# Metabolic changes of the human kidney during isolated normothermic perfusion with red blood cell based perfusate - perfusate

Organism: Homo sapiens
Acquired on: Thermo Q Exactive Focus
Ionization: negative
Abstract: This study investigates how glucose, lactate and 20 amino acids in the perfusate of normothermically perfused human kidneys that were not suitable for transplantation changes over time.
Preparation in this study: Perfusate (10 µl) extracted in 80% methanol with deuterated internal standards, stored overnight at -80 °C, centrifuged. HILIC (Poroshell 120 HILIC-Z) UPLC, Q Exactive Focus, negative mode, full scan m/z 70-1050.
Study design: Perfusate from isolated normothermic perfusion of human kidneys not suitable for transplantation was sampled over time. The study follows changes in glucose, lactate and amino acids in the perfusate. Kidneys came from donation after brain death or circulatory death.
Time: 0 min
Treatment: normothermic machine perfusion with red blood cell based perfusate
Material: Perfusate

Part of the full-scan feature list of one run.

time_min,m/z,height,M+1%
1.85,125.900,4.1e4,-
1.85,240.099,3.6e4,-
1.85,141.092,3.6e4,-
1.85,130.095,3.4e4,-
1.86,194.093,6.3e4,-
1.86,235.120,5.4e4,-
1.86,350.076,3.3e4,-
1.86,191.107,4.7e4,-
1.87,221.104,1.8e5,-
1.87,210.088,1.3e5,-
1.87,183.102,3.9e4,-
1.87,116.080,3.3e4,-
1.88,125.900,3.9e4,-
1.88,208.789,4.1e4,-
1.88,134.080,3.5e4,-
1.89,153.868,1.3e5,-
1.89,138.890,8.1e4,-
1.89,192.911,8.0e4,-
1.89,208.935,3.0e4,-
1.89,155.866,9.5e4,-
1.89,257.939,8.3e4,-
1.90,195.906,2.4e5,-
1.90,208.921,8.4e4,-
1.90,81.046,7.4e4,-
1.90,268.801,2.9e4,-
1.91,164.057,3.9e4,-
1.92,179.902,4.2e4,-
1.92,99.972,3.1e4,-
1.92,132.923,2.1e5,-
1.92,336.071,1.1e5,-
1.92,201.906,9.5e4,-
1.92,338.067,4.9e4,-
1.92,99.925,4.7e4,-
1.92,173.957,3.2e4,-
1.93,124.984,2.2e5,-
1.93,131.944,9.9e4,-
1.93,253.111,9.7e4,-
1.93,181.991,9.6e4,-
1.93,113.926,6.8e4,-
1.93,186.973,4.8e4,-
1.93,232.979,4.8e4,-
1.93,275.036,4.7e4,-
1.93,135.047,4.4e4,-
1.93,141.011,4.0e4,-
1.93,162.913,3.8e4,-
1.93,154.936,3.1e4,-
1.93,177.905,5.7e4,-
1.93,162.939,3.5e4,-
1.94,128.949,5.3e4,-
1.94,357.937,3.9e4,-
1.94,197.116,3.3e4,-
1.94,344.037,2.9e4,-
1.94,230.013,2.9e4,-
1.95,143.152,2.1e5,-
1.95,120.035,9.8e4,-
1.95,152.939,6.6e4,-
1.95,135.047,3.5e4,-
1.96,156.998,1.4e5,-
1.96,431.196,5.3e4,-
1.96,240.094,5.1e4,-
1.96,261.077,4.9e4,-
1.96,132.942,3.1e4,-
1.96,99.926,5.0e4,-
1.96,310.208,4.0e4,-
1.96,202.070,3.7e4,-
1.97,146.025,6.4e4,-
1.97,185.049,4.9e4,-
1.97,95.980,4.1e4,-
1.97,116.972,2.1e5,-
1.97,156.001,2.1e5,-
1.97,166.022,1.1e5,-
1.97,118.969,7.2e4,-
1.97,249.099,6.7e4,-
1.97,160.046,5.4e4,-
1.98,430.193,2.3e5,-
1.98,326.187,8.9e4,-
1.98,180.033,8.1e4,-
1.98,229.020,6.3e4,-
1.98,201.017,6.1e4,-
1.98,204.128,6.0e4,-
1.98,136.991,3.5e4,-
1.98,173.990,3.3e4,-
1.98,210.931,3.2e4,-
1.98,206.163,3.0e4,-
1.98,307.114,3.0e4,-
1.98,235.137,3.0e4,-
1.98,339.199,2.4e5,25
1.98,168.999,1.8e5,-
1.98,266.187,1.7e5,-
1.98,222.080,1.7e5,-
1.98,297.153,1.7e5,23
1.98,158.049,1.5e5,-
1.98,315.041,1.2e5,-
1.98,236.096,1.0e5,-
1.98,224.077,8.6e4,-
1.98,309.174,7.6e4,-
1.98,254.997,6.6e4,-
1.98,199.064,6.1e4,-
1.98,353.013,5.8e4,-
1.98,277.059,4.2e4,-
